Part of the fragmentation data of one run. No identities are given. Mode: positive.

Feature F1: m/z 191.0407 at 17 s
     peak_mz    intensity
     62.9822            6
     80.9481            9
     82.9451            1
     83.0218            1
     88.0217            2
    128.0195            1
    128.0236            1
    128.9511            1
    132.8899            1
    132.9876            6
    133.0651            1
    134.0192            7
    135.0032           14
    146.0274            2
    173.0301           19
    174.0145            1
    174.0337            1
    174.9982            1
    191.0408          100

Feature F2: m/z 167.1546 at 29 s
     peak_mz    intensity
     84.9599          100
    102.9704           12
    120.0811           61
    121.0844           32
    125.9866            5
    128.0196            3
    143.9972            5
    167.1545           11

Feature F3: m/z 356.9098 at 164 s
     peak_mz    intensity
     51.0727            5
     57.0576            6
     58.9593            5
     59.9330            5
     90.9768          100
     92.8988            6
    116.1022            6
    178.0494            8
    187.0296            8
    198.8041            6
    208.8981            6
    220.9347           68
    245.9819            7
    288.9225           38
    289.1048            7
    334.8633            8

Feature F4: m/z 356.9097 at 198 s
     peak_mz    intensity
     80.9480            7
     90.9768          100
     97.0694            3
    102.9707            4
    120.9497            4
    220.9348           55
    224.8548            4
    288.9225           22
    353.2789            4

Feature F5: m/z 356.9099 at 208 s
     peak_mz    intensity
     53.9293            4
     55.9829            3
     80.9481            4
     90.9768          100
     91.8904            6
     91.8928            5
    134.1795            3
    138.9855            3
    149.9352            4
    175.9013            4
    220.9347           55
    249.9250            4
    266.1828            4
    288.9222           26
    310.8907            4

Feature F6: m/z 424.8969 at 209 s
     peak_mz    intensity
     60.9953            6
     90.9768          100
     91.9803            7
     93.9461            6
    220.9351           80
    233.8542            7
    276.8682            6
    288.9227           31
    289.7715            8
    315.7583            6
    333.3427            6

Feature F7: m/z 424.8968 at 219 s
     peak_mz    intensity
     59.9055            4
     69.0546            4
     90.9768          100
     91.8915           11
    113.0960            6
    127.0315            5
    140.1482            5
    155.0899            5
    166.8946            5
    201.9937            5
    214.9167            5
    220.9350           63
    288.9221           44
    371.4125            5

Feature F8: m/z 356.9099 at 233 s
     peak_mz    intensity
     73.9374            3
     79.9638            4
     89.0123            3
     90.9767          100
    134.9323            3
    153.0031            4
    178.2201            3
    220.9346           52
    288.9219           28

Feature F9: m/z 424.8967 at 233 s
     peak_mz    intensity
     70.0137            5
     73.9935            5
     90.9767          100
    103.0008            5
    103.0045            4
    128.9709            6
    149.9623            5
    150.9887            5
    151.9534            4
    207.8252            5
    220.9348           54
    288.9220           30
    335.7044            5
    336.9426            5

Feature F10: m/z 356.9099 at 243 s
     peak_mz    intensity
     80.9481            5
     90.9767          100
    111.1019            4
    141.0033            3
    220.9348           58
    232.9548            3
    249.9711            3
    262.8350            3
    288.9220           30
    336.8689            3

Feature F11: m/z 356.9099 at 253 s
     peak_mz    intensity
     80.9480            3
     90.9767          100
    220.9349           59
    288.9219           22

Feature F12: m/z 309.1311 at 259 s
     peak_mz    intensity
     66.0148            7
     72.9745            7
     81.0996            6
     87.0766            7
     90.9768           20
     91.8912           11
    104.8701            7
    130.8746            8
    141.9191            7
    154.1688            7
    162.0286            7
    228.1450            8
    306.9558            8
    309.1309          100

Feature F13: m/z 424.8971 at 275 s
     peak_mz    intensity
     61.9572            3
     80.9481            6
     82.0558            4
     90.9767          100
    220.9348           53
    288.9226           31
    289.2314            4
    339.2058            4
    397.7793            4
    410.3417            4

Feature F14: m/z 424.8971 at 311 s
     peak_mz    intensity
     64.9778            4
     80.9482            4
     89.0598            5
     90.9768          100
    138.1773            4
    186.9342            4
    193.8977            3
    220.9348           58
    234.8258            4
    274.8864            4
    288.9220           32
    355.4147            4
    404.2691            3

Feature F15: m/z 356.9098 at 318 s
     peak_mz    intensity
     80.9480            5
     90.9767          100
    220.9347           62
    288.9221           28

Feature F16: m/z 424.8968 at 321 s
     peak_mz    intensity
     80.9480            9
     82.9450            4
     90.9767          100
     91.8921            7
     96.9220            3
    220.9347           72
    279.1121            4
    284.7925            4
    288.9219           42
    313.9147            3
    372.6969            4

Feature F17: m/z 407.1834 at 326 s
     peak_mz    intensity
     71.0389            6
     80.9482           11
     90.9767           64
     91.0638            6
     95.9792            7
    104.9701            7
    128.0854            6
    158.9642           11
    220.9350           14
    293.9584            7
    321.1307            7
    329.1136            7
    373.8514            7
    388.4583            6
    400.3896            7
    403.8464            8
    407.1830          100

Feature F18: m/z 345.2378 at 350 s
     peak_mz    intensity
     64.9778           19
     64.9839            4
     67.9365            4
     80.9481           57
     82.9450            9
     90.9767          100
     91.8905           10
     91.8931            7
    127.8323            5
    158.9643           11
    160.0893            5
    194.0883            5
    205.1661            5
    216.0797            5
    278.8932           10
    345.2380           39

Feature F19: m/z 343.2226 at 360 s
     peak_mz    intensity
     61.8997            5
     80.9481           36
     82.9451           11
     84.9594            7
     89.0599            8
     90.9767           45
     99.9600            6
    105.0337            7
    112.9990            7
    126.0851            7
    163.0753           15
    224.2430            6
    343.2224          100

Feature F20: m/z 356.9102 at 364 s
     peak_mz    intensity
     55.9093            3
     61.9825            3
     79.0594            4
     82.9450            4
     90.9768          100
     91.8924            4
    152.0192            4
    157.8602            4
    157.8689            4
    158.1127            4
    158.9639            4
    168.9194            6
    192.7756            4
    220.9348           45
    283.2148            4
    288.9226           14

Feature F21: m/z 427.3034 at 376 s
     peak_mz    intensity
     50.0331            2
     56.0451            3
     62.0893            3
     76.9692            3
     80.9480            4
     90.9767           13
     91.8903            4
    155.8832            3
    406.7167            3
    427.3035          100

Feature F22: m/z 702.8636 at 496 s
     peak_mz    intensity
     90.9767           54
     97.0071            4
    110.9012            3
    122.0604            4
    158.9643           55
    185.9915            4
    188.9174            4
    226.9518          100
    294.9990            4
    299.7496            3
    362.9257            8
    470.1879            3
    484.2953            4
    552.4655            4
    583.0388            4
    609.4335            4

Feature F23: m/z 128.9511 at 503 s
     peak_mz    intensity
     77.9990           19
     86.0066            5
     87.0042          100
     88.9527            5
     96.0094            7
    111.9686            4
    113.9640           48

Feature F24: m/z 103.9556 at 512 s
     peak_mz    intensity
     56.9654            5
     58.0656           59
     59.0690            4
     60.0563           11
     60.9583           16
     62.9295          100
     64.9277            6
     65.0569            3
     68.0160            4
     72.9505            3
     75.1002            9
     81.0146            8
     84.9599            5
     95.9626            3
    100.0246            7

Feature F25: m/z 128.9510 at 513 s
     peak_mz    intensity
     77.9990           17
     86.0066            6
     87.0042          100
     87.0555            3
     88.9527           10
     96.0094            8
    111.9686            4
    113.9640           50

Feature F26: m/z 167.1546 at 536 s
     peak_mz    intensity
     84.9599          100
    102.9704           14
    125.9865            5
    143.9971            5
    167.1545           11

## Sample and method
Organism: Homo sapiens
Mass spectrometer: Q Exactive
Material: serum
Data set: U19 T1000 Serum Untargeted Metabolomics
